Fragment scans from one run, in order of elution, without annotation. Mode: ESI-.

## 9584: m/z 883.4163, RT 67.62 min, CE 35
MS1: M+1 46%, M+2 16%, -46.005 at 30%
m/z 866.2459 [999], 798.0089 [705], 448.1534 [539], 840.4464 [441], 671.1874 [429], 839.5931 [352], 711.8033 [308], 868.4545 [278], 796.1000 [245], 631.8240 [221], 738.7643 [217], 553.4272 [187], 854.5670 [178], 798.7968 [95].

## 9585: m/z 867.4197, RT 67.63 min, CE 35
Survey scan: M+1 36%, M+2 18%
m/z 849.0580 [999], 845.2743 [865], 787.1076 [737], 823.6024 [645], 655.2496 [542], 714.9538 [425], 779.2376 [394], 606.1669 [263], 833.2535 [245], 807.1545 [229], 803.1996 [224], 751.2397 [196], 701.4288 [190], 771.2349 [172], 679.1072 [172], 683.4232 [154], 353.2712 [154].

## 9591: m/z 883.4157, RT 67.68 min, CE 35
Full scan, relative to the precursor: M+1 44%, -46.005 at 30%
m/z 865.4754 [999], 839.3771 [602], 849.8423 [573], 605.0408 [404], 563.0972 [360], 850.9301 [339], 861.6326 [280], 434.9639 [240], 677.1632 [199], 296.9540 [186], 608.6243 [166], 778.8276 [157], 821.5497 [155], 837.2422 [135], 312.1010 [123], 822.7928 [123], 482.4319 [112], 326.3326 [91], 629.6684 [91].

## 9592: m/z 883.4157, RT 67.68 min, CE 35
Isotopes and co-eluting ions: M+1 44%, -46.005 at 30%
m/z 686.2255 [999], 866.4364 [993], 623.3043 [959], 558.2512 [813], 764.6630 [667], 754.4041 [565], 381.8506 [522], 840.6971 [521], 671.5305 [516], 344.2964 [453], 286.8454 [413], 605.0494 [340], 798.2769 [269].

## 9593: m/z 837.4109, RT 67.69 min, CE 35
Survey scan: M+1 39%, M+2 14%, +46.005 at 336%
m/z 559.1926 [999], 577.2059 [527], 415.1069 [200], 397.0884 [138], 675.1297 [30], 253.1441 [25], 819.4681 [21], 323.0309 [14], 559.7988 [11], 305.2342 [10], 777.2757 [10].

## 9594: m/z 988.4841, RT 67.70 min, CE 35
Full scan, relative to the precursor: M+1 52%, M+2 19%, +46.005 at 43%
m/z 308.1934 [999], 970.4247 [259], 926.0718 [150], 926.7429 [103], 305.8880 [58], 953.5896 [37], 901.3696 [35], 944.2006 [29], 731.7388 [25], 768.5477 [19], 713.1287 [19], 859.9547 [14], 596.1155 [13], 912.7505 [13], 800.3070 [13], 830.0377 [12], 563.4247 [12].

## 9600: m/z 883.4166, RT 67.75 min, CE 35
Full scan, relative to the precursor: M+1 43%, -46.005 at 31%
m/z 865.1169 [999], 821.6718 [493], 837.4582 [406], 796.3008 [402], 866.0405 [369], 563.3184 [340], 853.5460 [313], 836.8574 [295], 469.2645 [277], 587.4380 [257], 824.3438 [219], 851.8766 [218], 774.5709 [200], 616.2007 [200], 841.2741 [161], 357.4104 [144], 553.3017 [143].

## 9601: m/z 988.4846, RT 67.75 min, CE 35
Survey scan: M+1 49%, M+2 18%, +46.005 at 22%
m/z 308.0846 [999], 970.2351 [133], 926.5955 [68], 306.1801 [43], 925.8547 [40], 290.1732 [25], 944.5419 [19], 918.6672 [19], 969.2002 [18], 952.2817 [14], 546.3242 [11], 685.8413 [11], 942.5842 [11].

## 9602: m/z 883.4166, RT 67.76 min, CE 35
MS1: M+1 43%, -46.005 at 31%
m/z 840.2410 [999], 788.5112 [591], 820.3164 [574], 796.4453 [519], 363.9766 [436], 623.5201 [331], 587.5146 [300], 535.6969 [299], 452.3398 [264], 866.6248 [231], 372.1267 [194].

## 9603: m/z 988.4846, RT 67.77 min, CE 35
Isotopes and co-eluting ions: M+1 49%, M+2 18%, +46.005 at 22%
m/z 308.1832 [999], 971.2812 [397], 927.6035 [180], 309.1147 [151], 880.6345 [115], 290.1423 [67], 892.7108 [52], 306.1903 [42], 955.3943 [36], 942.7437 [35], 926.6000 [30], 431.0490 [25], 719.3676 [22], 945.1840 [21], 841.8309 [15], 845.4688 [15], 642.4710 [14], 864.9147 [10].

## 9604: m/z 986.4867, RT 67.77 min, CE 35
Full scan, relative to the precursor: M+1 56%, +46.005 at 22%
m/z 306.0935 [999], 968.3512 [217], 924.4961 [207], 954.7041 [67], 949.7622 [50], 964.6787 [40], 708.2212 [39], 729.6245 [29], 611.0350 [23], 770.4973 [18], 606.4150 [15], 484.2558 [13], 700.5214 [12], 941.5338 [10].

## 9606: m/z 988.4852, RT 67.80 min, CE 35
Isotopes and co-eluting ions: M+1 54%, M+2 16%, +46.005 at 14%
m/z 308.1063 [999], 970.4407 [206], 926.5256 [196], 306.1009 [54], 290.0648 [44], 969.4001 [28], 288.2599 [17], 584.8502 [12], 916.1960 [10].

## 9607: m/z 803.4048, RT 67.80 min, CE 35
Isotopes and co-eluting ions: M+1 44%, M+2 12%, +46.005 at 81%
m/z 785.4037 [999], 742.3544 [327], 743.4089 [94], 591.1454 [59], 757.6472 [47], 609.1464 [25], 397.2820 [22], 379.2944 [19], 410.3129 [14], 786.0278 [14], 759.3929 [13], 728.8655 [12], 619.8597 [12], 255.2238 [11].

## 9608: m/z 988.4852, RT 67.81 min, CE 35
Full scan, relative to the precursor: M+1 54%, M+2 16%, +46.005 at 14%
m/z 308.1190 [999], 309.1997 [413], 971.1586 [183], 927.4857 [171], 880.8821 [108], 949.9459 [52], 929.0862 [51], 307.1388 [51], 290.0895 [50], 950.9993 [48], 813.4730 [40], 633.3679 [32], 299.0352 [30], 931.0085 [28], 852.1792 [25], 902.6077 [24], 955.5736 [17], 641.2832 [16], 874.7988 [15], 899.1322 [14], 944.8811 [14], 545.7191 [12], 731.4287 [11], 971.7783 [10], 473.2825 [10].

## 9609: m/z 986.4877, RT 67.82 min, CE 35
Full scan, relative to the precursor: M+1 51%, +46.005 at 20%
m/z 306.1056 [999], 968.3145 [366], 924.6012 [97], 941.0980 [67], 852.4280 [43], 729.5959 [38], 288.0432 [25], 604.3922 [24], 926.8445 [24], 371.3393 [22], 716.1544 [22], 912.1542 [22], 910.3324 [22], 863.2922 [19], 966.2532 [16], 876.1204 [14], 730.9443 [14], 760.4071 [11], 839.2673 [10].

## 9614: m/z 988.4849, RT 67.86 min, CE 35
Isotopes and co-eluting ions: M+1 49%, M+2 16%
m/z 308.2061 [999], 309.0159 [234], 880.8540 [184], 927.6985 [103], 290.1920 [85], 971.6304 [63], 970.9185 [46], 305.9549 [32], 676.4141 [31], 779.4115 [25], 945.3455 [24], 821.0732 [22], 545.2913 [21], 902.3451 [15], 847.0544 [12], 562.9038 [12], 930.6719 [11].

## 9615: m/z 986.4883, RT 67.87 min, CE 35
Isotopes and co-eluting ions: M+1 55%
m/z 306.1009 [999], 968.0967 [172], 924.2767 [110], 730.7252 [48], 288.1163 [36], 655.9542 [34], 950.8263 [32], 942.2043 [27], 863.3419 [21], 729.5563 [20], 462.3569 [19], 938.7781 [16], 781.4312 [15], 940.4574 [14], 965.9531 [12], 500.5873 [11], 808.0642 [11], 939.8153 [11], 842.5049 [10].

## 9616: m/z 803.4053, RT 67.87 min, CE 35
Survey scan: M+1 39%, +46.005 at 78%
m/z 785.4081 [999], 742.5228 [239], 397.2950 [102], 743.3680 [96], 591.2112 [90], 757.5249 [60], 609.2036 [55], 545.2554 [34], 758.1467 [28], 759.6351 [23], 781.3445 [20], 429.4258 [18], 673.8563 [17], 379.1348 [16], 447.1305 [16], 605.1514 [16], 323.1361 [14], 473.3016 [13], 301.3037 [13], 451.6708 [12], 607.0797 [12].

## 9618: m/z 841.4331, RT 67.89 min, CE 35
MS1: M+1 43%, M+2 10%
m/z 504.2317 [999], 286.1819 [758], 522.1664 [373], 754.2672 [342], 253.0854 [184], 268.0840 [173], 609.3874 [166], 249.2847 [141], 311.3226 [90], 412.2461 [67], 591.0780 [62], 284.2076 [53], 502.3245 [48], 342.2976 [41], 518.2137 [37], 797.0132 [33], 373.2459 [28], 754.8712 [28], 430.1753 [27], 791.8085 [25], 608.5711 [24], 785.4200 [20], 250.2280 [20], 520.4413 [19], 736.7540 [17], 819.2417 [17], 443.2160 [16], 795.5238 [16].

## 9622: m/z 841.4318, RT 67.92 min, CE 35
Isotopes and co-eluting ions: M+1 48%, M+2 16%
m/z 504.1996 [999], 286.1074 [678], 754.4182 [395], 522.2119 [347], 609.3108 [175], 253.1740 [162], 249.2493 [144], 268.0566 [102], 502.2247 [61], 311.3072 [50], 412.2626 [45], 284.2563 [42], 823.1349 [38], 430.3478 [30], 310.3171 [28], 518.2948 [25], 250.2034 [24], 521.3068 [23], 486.6600 [21], 373.2500 [20], 753.2285 [18], 794.8368 [18], 591.1703 [14], 485.0269 [12], 485.8864 [11], 785.5319 [11], 352.2963 [11], 397.0702 [10].

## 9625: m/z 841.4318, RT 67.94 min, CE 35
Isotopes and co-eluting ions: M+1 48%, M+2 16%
m/z 286.0945 [999], 504.4781 [836], 505.4111 [694], 523.3310 [444], 522.4504 [363], 754.6868 [353], 755.5233 [321], 610.4236 [292], 287.2289 [258], 268.2198 [224], 503.7930 [202], 253.1231 [160], 249.1891 [158], 609.3779 [120], 269.1682 [103], 487.2995 [101], 250.3011 [82], 786.3860 [77], 412.2305 [64], 311.2199 [57], 605.6719 [57], 732.2652 [51], 486.1576 [47], 373.1933 [46], 518.4190 [35], 820.2870 [34], 364.4393 [34], 798.5071 [33].

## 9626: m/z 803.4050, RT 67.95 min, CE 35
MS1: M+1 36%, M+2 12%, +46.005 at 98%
m/z 785.4074 [999], 742.5414 [548], 743.4691 [121], 591.3455 [112], 757.5468 [107], 608.8759 [71], 545.2789 [47], 687.4107 [44], 759.5499 [36], 397.2062 [34], 767.4918 [29], 467.5141 [18], 739.2861 [16], 593.8312 [16], 716.9149 [16], 472.5037 [15], 749.3176 [14], 455.3715 [14], 669.2960 [13], 638.7059 [13], 517.2510 [12], 704.7859 [12], 379.4355 [12], 653.7087 [11], 479.4778 [11], 253.2888 [11].

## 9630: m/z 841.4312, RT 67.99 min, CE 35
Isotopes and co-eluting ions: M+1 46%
m/z 504.4235 [999], 286.0887 [970], 522.2728 [514], 754.3155 [483], 503.8126 [407], 268.1822 [276], 253.1296 [212], 609.3559 [175], 249.2664 [168], 284.1207 [146], 518.1138 [87], 608.7466 [63], 486.3366 [55], 412.2775 [46], 285.1478 [44], 590.6649 [42], 373.3745 [40], 591.3312 [39], 360.1474 [35], 430.1382 [34], 795.0311 [33], 521.3485 [31], 309.3093 [29], 520.2146 [29], 787.3943 [28], 781.2399 [26], 266.1805 [26], 797.2654 [25].

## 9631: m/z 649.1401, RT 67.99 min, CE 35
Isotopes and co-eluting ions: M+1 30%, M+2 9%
m/z 605.1819 [999], 587.2386 [58], 446.3803 [22], 589.2211 [22], 573.1942 [20], 631.3216 [19], 313.2034 [18], 461.1620 [17], 555.1279 [16], 630.5777 [13], 602.5001 [13].

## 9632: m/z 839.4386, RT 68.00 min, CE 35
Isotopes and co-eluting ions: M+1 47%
m/z 284.2048 [999], 502.2349 [960], 520.2645 [366], 752.2719 [341], 253.0736 [227], 266.1905 [196], 607.2840 [187], 785.4500 [77], 484.3223 [55], 591.2678 [54], 731.1381 [52], 803.0826 [49], 795.6199 [45], 309.1904 [44], 410.0618 [44], 720.7466 [43], 249.2326 [38], 759.4904 [36], 428.1910 [35], 371.2571 [33], 817.4518 [32], 734.4728 [30], 778.8312 [29], 521.1922 [25], 515.3475 [25], 781.2664 [23], 392.2315 [21], 650.3106 [20].

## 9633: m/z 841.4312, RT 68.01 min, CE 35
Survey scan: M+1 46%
m/z 505.3210 [999], 286.1664 [995], 504.2137 [667], 287.1556 [472], 755.4300 [403], 523.2038 [364], 522.4157 [350], 610.3101 [306], 268.1762 [163], 519.3458 [119], 252.8988 [117], 609.3441 [117], 250.1721 [99], 311.3563 [98], 754.6359 [79], 269.3135 [72], 254.3013 [67], 285.1816 [51], 373.0920 [40], 573.3066 [39], 823.2341 [38], 611.7980 [36], 545.4302 [33], 798.6243 [33], 559.6918 [32], 824.5458 [31], 412.2220 [29], 310.0296 [26].

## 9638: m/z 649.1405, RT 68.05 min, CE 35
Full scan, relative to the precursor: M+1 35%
m/z 605.1263 [999], 392.9987 [43], 589.2520 [31], 630.6848 [25], 529.0928 [17], 603.4067 [16], 364.9911 [14], 359.3741 [13], 619.5021 [13], 607.2537 [12], 586.4530 [11].

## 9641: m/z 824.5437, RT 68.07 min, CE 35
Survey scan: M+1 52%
m/z 764.4937 [999], 780.3528 [28], 806.1467 [20], 738.1810 [10].

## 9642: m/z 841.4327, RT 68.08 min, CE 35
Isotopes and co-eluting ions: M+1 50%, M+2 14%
m/z 505.1988 [999], 286.2238 [815], 504.3590 [706], 287.2187 [566], 523.3200 [440], 755.4504 [360], 522.2510 [359], 253.0386 [299], 609.2382 [263], 438.4902 [195], 796.2122 [174], 610.4263 [133], 312.2882 [130], 268.1947 [126], 751.6348 [114], 342.3996 [104], 778.9842 [92], 738.9159 [90], 684.5674 [81], 413.2697 [80], 820.8530 [80], 250.3036 [74], 249.1063 [69], 485.7277 [63], 254.2566 [62], 373.9730 [62], 824.7071 [61], 353.3783 [61].

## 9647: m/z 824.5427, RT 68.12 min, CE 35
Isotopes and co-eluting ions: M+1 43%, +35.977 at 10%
m/z 764.4566 [999], 494.0740 [21], 789.3192 [19], 576.2682 [16].

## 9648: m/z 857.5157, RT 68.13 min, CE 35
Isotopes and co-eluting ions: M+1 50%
m/z 770.3604 [999], 577.3787 [739], 279.2671 [609], 415.1730 [602], 595.2946 [270], 813.3954 [118], 795.4479 [81], 296.8958 [69], 803.4305 [51], 579.4992 [48], 501.8636 [43], 839.6232 [39], 829.6983 [38], 693.3080 [37], 759.8587 [36], 583.2932 [36], 838.6944 [35], 413.0105 [34], 825.1147 [30], 269.1011 [29], 695.5060 [26], 417.1962 [25], 647.0139 [23], 809.4249 [23], 781.7692 [22], 511.4092 [21], 284.1241 [20], 663.4110 [17].

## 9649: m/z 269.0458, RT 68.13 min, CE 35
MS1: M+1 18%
m/z 225.1464 [999], 149.0154 [220], 151.0800 [145], 201.1459 [145], 227.1253 [134], 251.1366 [114], 183.0005 [106], 181.0277 [104], 207.0542 [56], 223.0936 [51], 196.1169 [47], 225.9955 [47], 241.2083 [44], 253.1697 [41], 197.1335 [35], 159.0256 [32], 224.0650 [30], 161.0523 [30], 201.9195 [30], 114.0996 [23], 199.1978 [19], 239.0455 [17], 121.0196 [12], 184.0822 [12], 248.9379 [12], 182.1300 [10].

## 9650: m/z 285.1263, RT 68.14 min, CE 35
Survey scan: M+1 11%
m/z 267.1670 [999], 241.1958 [542], 269.1366 [446], 249.2301 [71], 242.8893 [66], 257.1844 [60], 153.0222 [45], 176.1261 [38], 239.0163 [27], 164.8339 [27], 221.2209 [27], 146.9563 [24], 209.2140 [23], 213.0687 [19], 201.1882 [14], 112.9343 [13], 265.2807 [11].

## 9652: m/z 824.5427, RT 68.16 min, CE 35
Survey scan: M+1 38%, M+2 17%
m/z 764.4073 [999], 783.7766 [18], 658.4610 [11], 803.3052 [11], 750.8096 [10].

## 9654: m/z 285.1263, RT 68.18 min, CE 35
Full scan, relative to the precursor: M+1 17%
m/z 267.1068 [999], 269.0506 [711], 241.2520 [546], 270.3314 [112], 239.1807 [76], 248.9772 [76], 257.2489 [67], 223.2037 [55], 153.0244 [47], 226.9537 [34], 189.9745 [19], 115.0077 [17], 189.0712 [15], 265.2796 [15], 142.8228 [14], 96.9924 [14], 215.1448 [14], 92.9551 [13], 255.0391 [13], 123.0314 [11], 213.0484 [11], 242.2087 [10], 210.1272 [10].

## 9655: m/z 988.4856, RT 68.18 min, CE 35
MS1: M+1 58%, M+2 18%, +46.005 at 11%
m/z 308.2729 [999], 926.5040 [784], 808.6395 [236], 881.1968 [224], 952.5103 [192], 867.6742 [162], 970.5559 [141], 678.4574 [140], 774.6729 [130], 290.2213 [120], 738.0226 [109], 681.1962 [109], 836.8389 [99], 944.3035 [79], 899.6310 [68].

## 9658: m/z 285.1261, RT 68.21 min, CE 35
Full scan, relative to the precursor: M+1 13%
m/z 267.2122 [999], 269.1042 [593], 241.2148 [431], 223.2240 [139], 257.1090 [127], 153.0468 [77], 270.2382 [66], 239.2423 [65], 251.2046 [43], 138.9380 [33], 242.9975 [33], 225.1494 [31], 242.0311 [22], 246.0975 [21], 217.0511 [20], 97.0652 [17], 165.0941 [16], 171.0257 [16], 219.2081 [16], 248.8539 [16], 152.0748 [15], 125.0729 [14], 198.8663 [13], 204.9275 [13], 229.1977 [11], 257.8615 [11].

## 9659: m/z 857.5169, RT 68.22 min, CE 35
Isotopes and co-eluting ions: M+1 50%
m/z 577.3580 [999], 279.2877 [678], 415.1959 [420], 770.4960 [178], 595.3893 [137], 240.8977 [92], 268.7603 [74], 297.1636 [68], 579.3322 [65], 839.7991 [62], 277.2651 [58], 281.2071 [54], 785.5801 [53], 795.2729 [35], 813.3262 [28], 433.3928 [26], 811.3611 [25], 315.2134 [24], 545.2795 [23], 541.4479 [22], 417.3961 [22], 769.4792 [21], 693.5858 [21], 821.4222 [18], 506.3021 [14], 597.5476 [14], 259.1505 [14], 430.8913 [13].

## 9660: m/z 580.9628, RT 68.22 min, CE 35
m/z 563.3049 [999], 537.2443 [868], 331.0481 [639], 380.9009 [592], 281.2336 [531], 405.3551 [458], 319.1435 [445], 430.8902 [290], 535.3865 [287], 509.1674 [261], 549.9727 [225], 534.4577 [201], 493.1889 [198], 553.5444 [155], 504.7803 [148], 520.3754 [136], 562.2213 [135], 519.4125 [134], 374.3809 [129], 503.7045 [129], 508.4289 [121], 441.2079 [117], 424.1230 [114], 552.7630 [104], 460.3498 [98], 353.3701 [98], 269.0764 [96], 266.9847 [90].

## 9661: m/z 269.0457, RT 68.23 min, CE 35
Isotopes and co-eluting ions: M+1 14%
m/z 225.1085 [999], 148.9641 [296], 201.1521 [202], 251.3011 [169], 183.1082 [142], 226.2015 [124], 227.0966 [101], 181.1166 [94], 150.9873 [79], 223.1842 [64], 241.1137 [62], 224.2186 [43], 185.1354 [37], 197.1116 [28], 240.3016 [26], 159.1386 [26], 202.0703 [25], 209.2469 [23], 237.1853 [17], 199.1408 [17], 178.9919 [14], 230.8474 [13], 107.1419 [13], 186.0741 [12], 209.8913 [12], 253.2953 [10], 128.1588 [10].

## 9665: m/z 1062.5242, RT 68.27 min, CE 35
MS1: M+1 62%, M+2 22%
m/z 1044.3083 [999], 1000.2941 [974], 1026.3575 [500], 933.3412 [253], 789.2953 [237], 308.1769 [204], 982.6168 [192], 727.5668 [160], 1008.4707 [139], 1000.9321 [137], 1016.1733 [108], 753.4213 [94], 667.0201 [71], 375.1893 [65], 938.4979 [59], 769.5848 [55], 477.3284 [50], 358.1476 [50], 985.7162 [45], 864.4792 [44], 897.1447 [42], 735.4062 [41], 1002.3491 [31], 858.5763 [31], 975.9070 [31], 902.4535 [31], 806.4105 [29], 1034.4718 [27].

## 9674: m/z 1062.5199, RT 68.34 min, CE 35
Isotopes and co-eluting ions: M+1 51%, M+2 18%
m/z 1044.2065 [999], 1000.4939 [832], 308.0412 [418], 1026.3860 [389], 933.1636 [210], 999.7389 [159], 752.9869 [95], 1008.1438 [94], 727.4386 [83], 982.4358 [80], 871.4688 [61], 1024.4681 [60], 1015.7855 [53], 987.5533 [52], 667.2098 [50], 922.8257 [48], 676.2169 [44], 942.1674 [39], 938.5294 [35], 307.2136 [35], 981.0042 [34], 350.0141 [32], 668.2975 [30], 1025.3440 [29], 717.5402 [29], 1018.5038 [27], 305.9278 [26], 973.0767 [26].

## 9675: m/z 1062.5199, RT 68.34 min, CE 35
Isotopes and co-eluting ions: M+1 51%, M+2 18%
m/z 1001.4729 [999], 1045.5128 [985], 308.1109 [877], 1044.6935 [775], 934.3818 [410], 983.1488 [272], 1019.3341 [228], 971.2950 [211], 790.3188 [202], 1018.0703 [180], 1016.8582 [180], 1027.8506 [140], 1048.0692 [140], 309.2907 [139], 1026.9131 [136], 350.0011 [129], 891.3757 [125], 1000.4307 [125], 890.3859 [99], 898.7278 [98], 727.2268 [96], 916.3694 [93], 883.2970 [93], 658.7902 [89], 513.9271 [82], 854.7889 [70], 898.0922 [66], 1009.3290 [66].

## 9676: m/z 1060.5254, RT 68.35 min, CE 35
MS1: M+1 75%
m/z 1042.4080 [999], 998.6182 [496], 306.1422 [488], 1013.8132 [480], 1024.6072 [323], 668.4158 [308], 1014.4243 [248], 972.6665 [221], 973.7421 [200], 999.6937 [165], 980.3384 [146], 838.0607 [131], 931.7147 [122], 374.2711 [113], 851.6338 [98], 1016.4838 [92], 928.8480 [78], 669.2915 [72], 667.4575 [68], 460.9756 [65], 691.1982 [64], 1015.1887 [64], 561.5092 [62], 971.0630 [62], 869.5482 [61], 1006.7651 [48], 958.0981 [46], 825.2396 [44].

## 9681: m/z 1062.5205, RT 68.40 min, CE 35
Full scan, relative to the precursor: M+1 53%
m/z 308.1923 [999], 1044.3860 [940], 1000.5531 [810], 1026.5179 [495], 982.4430 [180], 933.4629 [168], 1025.8611 [145], 1016.0288 [120], 951.6964 [92], 987.2072 [72], 1008.5999 [65], 899.4496 [64], 688.2078 [56], 789.2491 [52], 376.3005 [52], 670.2554 [45], 999.4991 [44], 850.4028 [44], 897.4767 [43], 788.2120 [39], 938.1830 [37], 927.9005 [34], 572.3435 [33], 753.1360 [31], 725.4929 [30], 667.2411 [29], 975.8452 [26], 871.6284 [26].

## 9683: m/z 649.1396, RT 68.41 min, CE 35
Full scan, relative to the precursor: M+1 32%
m/z 605.2495 [999], 571.2460 [42], 430.3731 [26], 630.7627 [23], 397.1204 [16], 617.5800 [16], 513.5362 [16], 603.2479 [16], 478.7563 [15], 299.1708 [14], 307.3093 [14], 589.6429 [12], 574.9435 [12], 601.5659 [11].

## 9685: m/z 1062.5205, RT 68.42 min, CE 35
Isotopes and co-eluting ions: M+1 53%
m/z 1045.4174 [999], 308.1864 [905], 1001.5576 [818], 1027.3857 [387], 1019.4938 [254], 983.4689 [223], 1000.3844 [163], 1009.7397 [123], 1044.4541 [123], 780.2542 [117], 970.6490 [103], 667.4391 [100], 703.5424 [100], 872.5654 [90], 1006.7327 [67], 376.6602 [55], 785.2350 [55], 754.2796 [55], 982.3033 [51], 868.0219 [47], 350.1326 [47], 1008.1526 [34], 375.8053 [34], 374.3425 [31], 988.3589 [31], 563.4456 [28], 575.6101 [28], 901.3049 [26].

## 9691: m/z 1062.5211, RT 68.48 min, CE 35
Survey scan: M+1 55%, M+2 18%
m/z 1045.0806 [999], 308.1514 [635], 1027.2552 [444], 1045.8176 [335], 934.0729 [229], 1001.1604 [199], 753.9709 [142], 983.3442 [133], 309.1577 [131], 1018.8700 [96], 1009.2812 [90], 999.9192 [66], 727.3345 [58], 376.1639 [55], 938.1128 [48], 1043.9678 [48], 934.6871 [48], 728.1349 [36], 898.3815 [34], 988.4509 [32], 973.1216 [32], 890.4209 [30], 981.1478 [30], 1001.8203 [25], 735.4944 [25], 684.3735 [22], 377.2104 [20], 787.3984 [20].

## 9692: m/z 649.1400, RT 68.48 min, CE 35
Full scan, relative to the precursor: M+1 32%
m/z 605.2327 [999], 613.2319 [33], 560.9327 [33], 412.3581 [18], 621.3242 [17], 603.3765 [14], 440.3312 [12], 606.9992 [11], 569.0728 [10], 397.2181 [10].

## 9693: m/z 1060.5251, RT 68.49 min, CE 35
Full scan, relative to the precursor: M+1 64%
m/z 306.1530 [999], 1013.8706 [631], 998.5381 [453], 1042.3318 [325], 1024.5844 [199], 769.4899 [115], 1015.3599 [74], 1001.9127 [70], 786.6567 [69], 1023.7295 [66], 1016.4333 [65], 1014.6716 [61], 869.7513 [57], 910.1893 [54], 442.2828 [53], 725.1589 [47], 1042.9445 [47], 936.2538 [42], 598.4807 [42], 730.6613 [38], 929.1301 [35], 955.7627 [32], 985.0327 [32], 973.4274 [25], 898.7202 [25], 782.2103 [25].

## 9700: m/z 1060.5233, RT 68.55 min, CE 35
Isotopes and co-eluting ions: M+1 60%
m/z 1042.4033 [999], 306.0397 [610], 998.3247 [340], 1014.6799 [261], 1013.8401 [257], 1024.1350 [144], 968.1340 [45], 800.2655 [45], 980.7087 [45], 668.0813 [41], 751.7690 [40], 825.3457 [38], 985.5063 [38], 931.6283 [38], 970.2330 [36], 973.2039 [36], 869.5594 [35], 1024.7897 [34], 695.4194 [32], 380.2260 [32], 787.5878 [30], 998.9470 [29], 973.8572 [28], 447.4103 [27], 352.9191 [25], 415.4213 [25], 972.5356 [23], 488.2307 [19].

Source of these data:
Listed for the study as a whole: Petroselinum crispum, blank sample
Acquired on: LTQ-FT (Thermo Fisher Scientific)
Run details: tissue: shoot; cultivar: Paramount; organism: Petroselinum crispum
Title: LC-MS analysis of parsley
Repository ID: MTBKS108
